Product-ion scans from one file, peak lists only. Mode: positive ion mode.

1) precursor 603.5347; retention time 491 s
Product m/z,Int.
603.5309,100
95.0856,25
106.1038,21
67.0544,20

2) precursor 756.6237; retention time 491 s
Product m/z,Int.
184.0735,100
185.0771,30
186.0778,25
756.6187,4

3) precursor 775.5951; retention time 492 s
Product m/z,Int.
146.9818,100
592.5267,91
716.5187,58
184.0734,56
570.5447,40
86.0967,37
775.5948,35
303.3418,8
233.0876,7
300.9100,7
248.8361,6
388.1219,6
87.9898,6

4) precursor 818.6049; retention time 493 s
Product m/z,Int.
184.0736,100

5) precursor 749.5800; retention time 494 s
Product m/z,Int.
184.0736,100
185.0775,37
186.0779,24
386.2780,21
385.2739,16
364.2605,7
749.5796,6
365.2633,5

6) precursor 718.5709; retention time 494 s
Product m/z,Int.
184.0735,100
577.5106,27
185.0774,7
576.5040,4
718.5690,3
186.0785,3
575.5001,3

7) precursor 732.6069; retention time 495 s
Product m/z,Int.
184.0736,100

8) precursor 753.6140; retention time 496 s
Product m/z,Int.
184.0735,100
753.6129,3

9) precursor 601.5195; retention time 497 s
Product m/z,Int.
601.5220,100
67.0546,16
95.0859,15
83.0856,14
89.0598,14
133.0862,14
81.0699,11
109.1011,10
72.0541,10
419.4330,10
258.1940,8
69.0699,6

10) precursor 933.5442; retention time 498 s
Product m/z,Int.
286.9906,100
933.5458,64
656.5662,11
781.6747,3

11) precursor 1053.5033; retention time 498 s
Product m/z,Int.
933.5430,100
286.9905,75
1053.4918,10
787.0905,6
802.8848,6
233.9302,6
106.0398,6
369.0929,6
86.0980,5
81.9068,4

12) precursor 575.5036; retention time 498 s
Product m/z,Int.
575.4993,100
95.0862,41
121.0997,27
86.8918,27
300.3466,26
162.0708,26

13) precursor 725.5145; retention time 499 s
Product m/z,Int.
725.5184,100
646.0365,5
88.1121,5
549.3306,5
505.5657,4
182.0452,4
300.1250,4

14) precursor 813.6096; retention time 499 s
Product m/z,Int.
184.0735,100
185.0770,29
186.0782,22
629.5488,17

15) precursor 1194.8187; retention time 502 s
Product m/z,Int.
563.2273,100
731.4173,87
729.2908,71
619.2931,58
675.3549,57
843.5338,16
899.6040,14
787.4695,14
1018.9644,10
785.3489,10
585.8817,9
259.1726,9
711.2693,7
841.1110,7
475.9976,7
96.9498,7
98.0141,6
274.8509,6

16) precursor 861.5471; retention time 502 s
Product m/z,Int.
283.0191,100
184.0734,76
579.5341,18
185.0771,5
861.5354,5
540.8103,4
608.7053,4
121.8603,4
516.9628,4
720.0461,4
120.0277,4
368.9041,3

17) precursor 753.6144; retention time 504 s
Product m/z,Int.
184.0735,100

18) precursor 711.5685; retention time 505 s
Product m/z,Int.
570.5477,100
571.5499,6
664.4492,6
495.0497,6

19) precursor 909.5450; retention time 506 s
Product m/z,Int.
286.9908,100
909.5449,74
175.1290,4
134.8532,4
643.2209,4
422.3570,4
70.0020,4
73.0638,4

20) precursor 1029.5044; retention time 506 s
Product m/z,Int.
909.5466,100
286.9910,60
465.4684,7
433.8898,7
368.6676,7
508.5640,6

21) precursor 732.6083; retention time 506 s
Product m/z,Int.
184.0735,100
185.0768,4

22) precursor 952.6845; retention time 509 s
Product m/z,Int.
88.1123,100
540.6978,12
647.5923,10
571.2970,10
342.8623,9
94.9674,8
85.0481,7

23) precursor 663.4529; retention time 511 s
Product m/z,Int.
551.3320,100
495.2628,98
607.3928,50
462.4475,13
548.0544,11
398.8540,11
439.2084,10
95.0393,10

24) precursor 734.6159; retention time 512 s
Product m/z,Int.
184.0735,100
185.0771,8
186.0780,6

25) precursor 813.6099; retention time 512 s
Product m/z,Int.
184.0735,100
185.0770,32
186.0781,17

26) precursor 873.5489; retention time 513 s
Product m/z,Int.
694.5175,100
753.5846,73
570.5201,63
541.0464,15
819.2914,14
416.4345,13
136.1638,12

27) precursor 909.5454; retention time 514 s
Product m/z,Int.
909.5364,100
286.9904,99
632.5623,29
730.9083,22
166.8179,18
529.0224,18

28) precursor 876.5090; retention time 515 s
Product m/z,Int.
756.5546,100
146.9818,69
573.4862,57
697.4820,56
86.0965,12
621.3710,9
767.9688,8
322.8361,7

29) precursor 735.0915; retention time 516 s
Product m/z,Int.
184.0734,100
185.0770,4

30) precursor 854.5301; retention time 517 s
Product m/z,Int.
756.5474,100
146.9820,60
573.4849,60
697.4732,59
551.5002,23
86.0961,18
137.9307,12
206.8509,12

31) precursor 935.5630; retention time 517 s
Product m/z,Int.
286.9904,100
935.5709,77
224.0599,9
375.3481,8
304.9998,8
176.9212,8
346.7704,7
320.2067,7
175.9631,7
153.8737,7
86.9372,7
100.0640,6

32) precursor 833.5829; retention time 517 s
Product m/z,Int.
650.5186,100
146.9820,46
184.0739,40
774.5142,34
833.5830,18
86.0966,16
747.4918,12
817.5566,12
224.2249,10
197.8310,10
63.8977,8

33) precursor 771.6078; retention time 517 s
Product m/z,Int.
184.0735,100
185.0763,7

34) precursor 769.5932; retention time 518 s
Product m/z,Int.
184.0736,100
628.5389,45
185.0777,9

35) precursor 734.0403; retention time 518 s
Product m/z,Int.
184.0735,100

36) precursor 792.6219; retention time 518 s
Product m/z,Int.
607.5577,100
184.0734,64
606.5549,20
605.5487,11
734.5677,6
81.0701,4
97.1015,4

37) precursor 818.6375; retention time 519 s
Product m/z,Int.
184.0735,100
760.5849,9

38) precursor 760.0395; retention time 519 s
Product m/z,Int.
184.0734,100

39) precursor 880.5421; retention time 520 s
Product m/z,Int.
782.5604,100
599.4985,72
723.4905,68
146.9821,64
577.5150,16
86.0965,10
802.7372,10
393.8407,9
243.7954,9
173.9473,8
171.1528,8
178.7841,7

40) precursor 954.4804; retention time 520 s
Product m/z,Int.
184.0735,100
856.5079,91
769.4661,42
590.4542,13
504.3784,13
246.9811,12
109.0042,12
573.3673,12
90.0691,11
210.8776,9

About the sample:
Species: Homo sapiens
Acquired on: Thermo Q Exactive Orbitrap
Genotype: THEM6 knockout 2 (CRISPR)
Strain: 22Rv1
Material: prostate cancer cells
Extract: butanol-methanol 1:1
Sample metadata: chromatography: Reversed phase; Acquity CSH C18 (100 x 2.1mm, 1.7um); condition: 22rv1_T6_KO2
Title: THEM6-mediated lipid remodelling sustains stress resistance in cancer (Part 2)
